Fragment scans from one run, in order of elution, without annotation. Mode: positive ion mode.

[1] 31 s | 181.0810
178.0703 : 534 / 165.1454 : 413 / 165.0883 : 758 / 161.0589 : 810
161.0008 : 723 / 159.9697 : 207 / 155.0697 : 758 / 148.0369 : 775
143.1818 : 999 / 137.0740 : 689 / 136.0767 : 896 / 125.0954 : 861
124.1069 : 723 / 123.0341 : 810 / 111.0908 : 689 / 99.9441 : 844
99.1202 : 620 / 99.0409 : 810

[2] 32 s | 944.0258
868.5757 : 410 / 710.0711 : 839 / 686.2219 : 678 / 674.2846 : 535
647.9102 : 999 / 614.0376 : 571 / 596.8952 : 749 / 544.5627 : 571
444.1841 : 517 / 390.1908 : 821 / 382.8203 : 749 / 370.9107 : 482
339.8750 : 107 / 315.0800 : 981 / 234.1273 : 410 / 175.1218 : 857
156.0800 : 678 / 146.0655 : 946

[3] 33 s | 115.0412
97.0724 : 999

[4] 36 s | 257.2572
255.1626 : 288 / 255.1149 : 389 / 245.7717 : 322 / 243.1395 : 610
241.1113 : 745 / 239.1471 : 525 / 237.1111 : 661 / 222.1355 : 762
221.0335 : 508 / 203.1281 : 999 / 159.1400 : 813 / 148.0415 : 203
133.0912 : 525 / 125.1375 : 169 / 125.0996 : 593 / 123.1199 : 847
120.1092 : 254

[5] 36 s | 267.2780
239.0424 : 398 / 228.9641 : 351 / 227.1940 : 296 / 206.1372 : 490
205.1239 : 379 / 193.0020 : 398 / 185.0221 : 435 / 178.0965 : 148
177.0055 : 999 / 176.9538 : 398 / 167.0995 : 314 / 160.9879 : 342
131.0058 : 407 / 122.9676 : 259 / 121.0619 : 370 / 115.0921 : 453

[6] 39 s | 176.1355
174.0804 : 242 / 160.0703 : 293 / 159.1075 : 383 / 159.0790 : 464
158.9569 : 434 / 158.1225 : 454 / 158.0050 : 373 / 157.1232 : 172
149.0093 : 252 / 141.0928 : 807 / 138.1227 : 969 / 134.0435 : 454
131.0013 : 323 / 130.1237 : 353 / 129.1147 : 999 / 128.9505 : 363
120.1093 : 161 / 116.1107 : 383 / 115.0453 : 242 / 112.0302 : 303
99.0785 : 525

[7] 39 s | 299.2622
297.0641 : 179 / 279.0664 : 427 / 276.2560 : 341 / 275.2547 : 350
267.1116 : 179 / 266.2148 : 205 / 258.2722 : 470 / 258.2599 : 367
257.2458 : 999 / 251.0882 : 273 / 238.0407 : 265 / 226.0080 : 444
215.2049 : 546 / 210.9823 : 367 / 209.0617 : 367 / 197.1406 : 213
183.1701 : 307 / 131.1107 : 384 / 128.9663 : 265 / 127.0346 : 341
115.0410 : 299 / 114.1315 : 324 / 109.1009 : 307

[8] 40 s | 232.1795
230.2459 : 596 / 230.1584 : 612 / 230.1178 : 515 / 221.1047 : 596
216.0504 : 628 / 215.0571 : 821 / 204.0852 : 789 / 202.0718 : 838
190.9646 : 999 / 188.0036 : 612 / 184.1139 : 628 / 176.0683 : 838
135.9440 : 580 / 130.9991 : 580 / 128.9550 : 274 / 90.9928 : 113
90.9472 : 725

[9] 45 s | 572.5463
565.9670 : 250 / 547.5287 : 297 / 547.0120 : 421 / 536.0050 : 125
535.9313 : 367 / 529.0022 : 304 / 526.5083 : 999 / 483.1552 : 211
479.4008 : 343 / 475.2792 : 226 / 472.9827 : 320 / 472.8918 : 445
448.9774 : 336 / 437.2279 : 328 / 413.9736 : 375 / 392.8599 : 78
385.8041 : 297 / 265.0439 : 203 / 225.0218 : 359 / 175.2111 : 226
158.1200 : 336 / 133.1005 : 281

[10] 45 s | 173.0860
170.9752 : 847 / 166.0209 : 982 / 161.0739 : 728 / 158.1175 : 999
158.0024 : 881 / 155.1068 : 711 / 138.9581 : 779 / 132.1243 : 525
132.0008 : 965 / 131.0081 : 694 / 130.0102 : 898 / 117.0905 : 372
115.0837 : 779 / 115.0357 : 593 / 114.0953 : 847 / 114.0549 : 694
112.0344 : 694 / 110.1029 : 694 / 101.0611 : 796 / 97.0664 : 830

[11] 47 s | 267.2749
265.1346 : 326 / 265.1087 : 298 / 247.2341 : 298 / 241.1116 : 208
240.1577 : 326 / 240.0436 : 222 / 239.0457 : 222 / 229.1300 : 201
229.0186 : 361 / 228.9674 : 354 / 225.1264 : 278 / 223.1779 : 201
221.0249 : 284 / 211.1153 : 340 / 209.1134 : 305 / 205.1042 : 340
195.1035 : 409 / 193.1958 : 298 / 193.0852 : 243 / 189.0658 : 298
188.0723 : 298 / 177.0093 : 999 / 166.0872 : 389 / 157.9599 : 347
149.0166 : 298 / 146.1447 : 257 / 146.0605 : 264 / 137.1275 : 284
134.9227 : 222 / 133.1005 : 340 / 123.1179 : 368 / 120.0787 : 305
116.0721 : 298 / 111.0194 : 278 / 109.1009 : 326 / 98.9755 : 375

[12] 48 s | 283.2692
281.2427 : 672 / 281.1794 : 720 / 281.1406 : 606 / 281.1186 : 770
267.1603 : 475 / 267.1343 : 540 / 265.2499 : 704 / 262.9358 : 590
261.2413 : 590 / 247.2434 : 459 / 243.2266 : 573 / 239.0197 : 950
238.0008 : 475 / 224.0974 : 753 / 223.0946 : 999 / 221.0278 : 720
213.1440 : 606 / 193.9976 : 704 / 190.1186 : 819 / 183.2078 : 622
178.9581 : 573 / 173.8310 : 901 / 169.1949 : 786 / 169.1250 : 524
166.0799 : 491 / 163.1464 : 655 / 150.9858 : 590 / 148.9583 : 655
147.9472 : 852 / 142.1620 : 753 / 140.1170 : 688 / 120.0787 : 639
108.0765 : 737 / 107.0868 : 672 / 103.0776 : 704

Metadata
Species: Homo sapiens
Instrument: maXis
Study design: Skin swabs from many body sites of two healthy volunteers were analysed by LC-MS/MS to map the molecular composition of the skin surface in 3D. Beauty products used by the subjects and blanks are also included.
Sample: clinical group: healthy; extract: ethanol-water (1:1); material: skin swab; method: electrospray ionization (positive), C18 reverse phase, maXis Impact
Study: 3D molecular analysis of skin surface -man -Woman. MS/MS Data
